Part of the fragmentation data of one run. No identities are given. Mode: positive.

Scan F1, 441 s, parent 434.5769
```
336.259/0.03
338.270/0.10
339.261/0.03
356.248/0.04
362.225/0.05
380.280/0.59
381.287/0.23
382.245/0.04
398.258/1.00
398.741/0.08
399.251/0.31
416.277/0.26
417.242/0.04
```

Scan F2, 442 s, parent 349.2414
```
221.014/0.08
249.037/0.28
250.044/0.04
267.045/0.02
275.040/0.04
277.065/0.02
279.041/0.35
280.026/0.05
287.030/0.03
293.022/0.13
294.055/0.02
303.009/1.00
304.055/0.22
312.992/0.02
320.998/0.61
322.044/0.11
331.002/0.56
332.013/0.13
```

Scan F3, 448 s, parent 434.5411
```
335.215/0.05
336.299/0.05
338.256/0.12
339.239/0.05
355.174/0.03
356.228/0.07
362.298/0.08
363.261/0.03
380.252/0.69
381.280/0.17
396.284/0.05
397.303/0.34
398.269/1.00
398.789/0.04
399.208/0.13
415.232/0.13
416.284/0.23
417.195/0.07
```

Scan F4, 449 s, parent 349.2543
```
220.997/0.06
232.135/0.04
248.950/0.32
275.035/0.08
278.983/0.21
280.080/0.04
287.054/0.04
287.741/0.04
293.014/0.09
303.015/1.00
303.944/0.12
304.186/0.06
313.021/0.05
320.985/0.62
322.082/0.07
329.270/0.08
330.999/0.44
332.020/0.16
```

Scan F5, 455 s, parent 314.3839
```
116.116/0.03
121.092/0.04
135.074/0.04
141.085/0.05
149.156/0.03
153.046/0.03
221.196/0.03
233.250/0.07
250.239/0.69
251.117/0.10
261.272/0.03
268.183/1.00
269.243/0.30
278.204/0.06
279.209/0.03
295.116/0.03
296.212/0.80
297.213/0.17
```

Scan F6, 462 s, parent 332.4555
```
232.168/0.02
242.185/0.03
267.216/0.16
268.203/0.05
284.254/0.07
285.250/0.52
286.296/0.05
295.180/0.02
296.202/0.03
313.254/0.21
314.235/1.00
315.231/0.25
```

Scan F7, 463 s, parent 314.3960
```
109.077/0.02
121.068/0.02
137.120/0.02
231.220/0.02
233.204/0.03
241.204/0.03
250.212/0.26
251.129/0.07
266.235/1.00
267.219/0.40
268.229/0.46
269.264/0.05
270.252/0.05
294.165/0.05
295.140/0.04
296.198/0.51
297.224/0.09
```

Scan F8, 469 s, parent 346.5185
```
281.329/0.02
282.206/0.05
299.225/0.06
310.259/0.12
311.280/0.04
327.265/0.11
328.240/1.00
329.226/0.22
```

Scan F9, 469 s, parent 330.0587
```
231.270/0.03
241.217/0.06
266.244/0.52
267.229/0.10
268.175/0.05
282.267/0.02
284.230/1.00
285.200/0.14
294.197/0.03
310.226/0.04
312.233/0.48
313.180/0.06
```

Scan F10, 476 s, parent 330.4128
```
231.105/0.03
233.178/0.02
241.118/0.06
250.233/0.08
266.228/0.41
267.250/0.12
268.197/0.12
284.236/1.00
285.269/0.12
310.244/0.41
311.298/0.12
312.211/0.38
313.222/0.11
```

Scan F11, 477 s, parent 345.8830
```
241.177/0.05
268.190/0.03
280.267/0.10
281.291/0.03
298.284/0.15
299.201/0.03
310.213/0.19
311.242/0.04
326.234/0.38
327.306/0.09
328.249/1.00
329.236/0.16
```

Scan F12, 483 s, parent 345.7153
```
240.158/0.08
241.222/0.35
242.259/0.02
245.176/0.03
266.257/0.02
280.230/0.14
281.350/0.02
282.276/0.05
298.265/0.22
299.298/0.06
308.191/0.04
309.180/0.04
310.298/0.11
319.102/0.02
326.235/0.66
327.265/0.14
328.227/1.00
329.295/0.10
```

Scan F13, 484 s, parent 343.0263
```
173.082/0.02
240.191/1.00
241.200/0.18
280.271/0.16
282.193/0.03
298.183/0.12
323.201/0.02
324.266/0.08
326.212/0.30
```

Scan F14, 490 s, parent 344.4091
```
107.013/0.02
231.161/0.03
240.211/0.21
241.283/0.07
259.145/0.02
266.216/0.51
267.173/0.09
280.241/0.04
284.288/0.41
285.275/0.09
294.302/0.05
298.215/0.04
307.070/0.03
308.210/0.04
326.269/1.00
327.246/0.16
```

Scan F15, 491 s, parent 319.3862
```
187.070/0.05
203.061/0.06
205.048/0.04
215.063/0.03
217.055/0.08
231.025/0.32
232.098/0.06
233.019/0.03
249.030/0.12
255.102/0.06
257.106/0.09
265.085/0.06
267.016/0.17
268.059/0.02
283.087/0.74
284.077/0.20
301.091/1.00
302.096/0.18
```

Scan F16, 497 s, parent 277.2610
```
121.088/0.22
133.129/0.14
135.106/0.18
147.060/0.16
149.136/0.23
161.114/0.16
163.106/0.18
171.086/0.29
175.119/0.31
189.085/0.26
193.136/0.27
207.109/0.69
217.171/0.70
221.157/0.28
231.158/0.30
241.141/0.82
242.150/0.17
259.171/1.00
```

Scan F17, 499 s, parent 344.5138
```
147.007/0.06
239.084/0.06
240.214/0.76
241.214/0.20
266.204/0.21
267.198/0.07
280.194/0.26
284.177/0.26
298.225/0.43
299.196/0.08
307.039/0.13
317.017/0.17
325.010/0.11
325.279/0.20
326.225/1.00
327.238/0.24
328.272/0.08
333.157/0.16
```

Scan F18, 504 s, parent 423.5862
```
157.110/0.39
166.084/0.44
203.099/0.39
237.131/0.47
265.303/0.44
295.091/1.00
302.084/0.38
322.022/0.71
343.709/0.33
351.057/0.81
364.136/0.38
369.061/0.55
371.116/0.37
387.086/0.39
388.209/0.35
404.843/0.34
405.039/0.73
406.332/0.38
```

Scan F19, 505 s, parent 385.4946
```
135.104/0.11
149.102/0.11
161.148/0.10
201.121/0.22
203.087/0.15
213.122/0.16
215.133/0.27
231.061/0.15
243.122/0.10
291.173/0.10
311.215/0.13
321.149/0.19
337.158/0.12
339.198/0.15
340.224/0.12
349.242/0.56
367.209/1.00
368.205/0.25
```

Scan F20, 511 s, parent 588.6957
```
228.016/0.05
253.992/0.06
255.038/0.02
268.148/0.05
286.068/0.12
287.052/0.03
300.061/0.03
301.036/0.03
314.064/0.05
332.085/1.00
333.083/0.19
334.140/0.03
526.321/0.03
570.291/0.80
571.309/0.26
572.250/0.04
```

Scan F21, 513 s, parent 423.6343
```
239.101/0.30
271.143/0.30
289.138/0.33
293.132/0.45
295.050/0.45
347.020/0.29
357.960/0.30
364.056/0.33
369.063/0.41
379.973/0.30
386.230/0.32
387.136/0.33
389.242/0.67
401.159/0.40
404.231/1.00
405.315/0.96
406.199/0.71
407.225/0.53
```

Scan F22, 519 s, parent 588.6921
```
228.037/0.12
229.117/0.02
268.107/0.03
286.044/0.17
287.104/0.04
288.043/0.02
300.014/0.05
314.074/0.07
332.076/1.00
333.065/0.26
334.142/0.06
538.220/0.03
556.344/0.02
570.299/0.94
571.317/0.30
571.951/0.02
572.330/0.08
```

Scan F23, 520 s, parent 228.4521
```
100.079/0.09
111.073/0.30
127.991/0.52
136.990/0.20
138.961/0.11
161.991/0.13
170.959/0.17
173.021/0.11
181.023/0.13
184.927/0.08
186.178/0.19
186.865/0.13
191.120/1.00
199.022/0.14
209.059/0.28
210.052/0.11
```

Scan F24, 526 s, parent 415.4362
```
115.079/0.02
117.076/0.05
119.062/1.00
120.106/0.11
127.046/0.09
133.028/0.20
145.048/0.02
150.999/0.03
247.015/0.08
258.966/0.05
277.050/0.11
279.059/0.05
295.036/0.33
296.107/0.03
397.154/0.19
398.229/0.03
```

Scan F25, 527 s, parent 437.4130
```
259.027/0.07
287.178/0.04
300.034/0.04
303.058/1.00
304.073/0.16
349.196/0.03
367.055/0.02
377.099/0.03
388.084/0.02
407.139/0.15
418.417/0.02
419.147/0.02
421.213/0.03
```

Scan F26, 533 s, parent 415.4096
```
117.024/0.03
119.094/1.00
120.044/0.06
127.015/0.07
133.038/0.13
145.018/0.03
151.133/0.03
247.015/0.09
259.021/0.05
276.995/0.08
279.133/0.07
295.042/0.26
397.151/0.13
```

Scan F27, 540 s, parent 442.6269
```
330.217/1.00
331.215/0.19
332.223/0.04
380.290/0.02
384.236/0.06
398.307/0.05
423.389/0.03
424.277/0.29
425.283/0.08
426.310/0.04
```

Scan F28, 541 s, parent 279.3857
```
109.140/0.32
120.864/0.30
131.079/0.28
148.988/0.43
153.150/0.40
163.138/0.31
173.100/0.33
175.101/0.56
179.113/0.34
180.110/0.49
181.207/0.42
182.084/0.27
217.157/0.36
219.151/0.39
243.091/0.51
259.164/0.60
260.209/0.33
261.157/1.00
```

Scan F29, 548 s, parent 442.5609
```
188.978/0.11
285.131/0.04
323.294/0.10
330.233/1.00
331.229/0.11
353.144/0.04
375.044/0.05
381.162/0.05
382.266/0.06
397.400/0.05
399.084/0.04
405.131/0.11
406.116/0.05
406.355/0.06
423.277/0.43
424.278/0.67
425.272/0.39
433.243/0.04
```

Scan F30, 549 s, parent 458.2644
```
184.114/0.07
298.265/0.11
299.274/0.03
326.268/0.03
328.274/0.03
344.274/1.00
345.261/0.26
346.234/0.12
415.115/0.02
422.284/0.02
423.184/0.03
438.285/0.36
439.301/0.13
440.271/0.10
441.218/0.04
```

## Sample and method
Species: Fungi
Mass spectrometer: amaZon X
Preparation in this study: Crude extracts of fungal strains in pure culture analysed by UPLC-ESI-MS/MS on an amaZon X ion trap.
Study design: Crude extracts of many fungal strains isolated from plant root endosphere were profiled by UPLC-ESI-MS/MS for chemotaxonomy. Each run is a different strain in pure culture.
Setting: root endosphere isolate
Material: crude extract of pure fungal culture
Method: UPLC-ESI-MS/MS, amaZon X
Study: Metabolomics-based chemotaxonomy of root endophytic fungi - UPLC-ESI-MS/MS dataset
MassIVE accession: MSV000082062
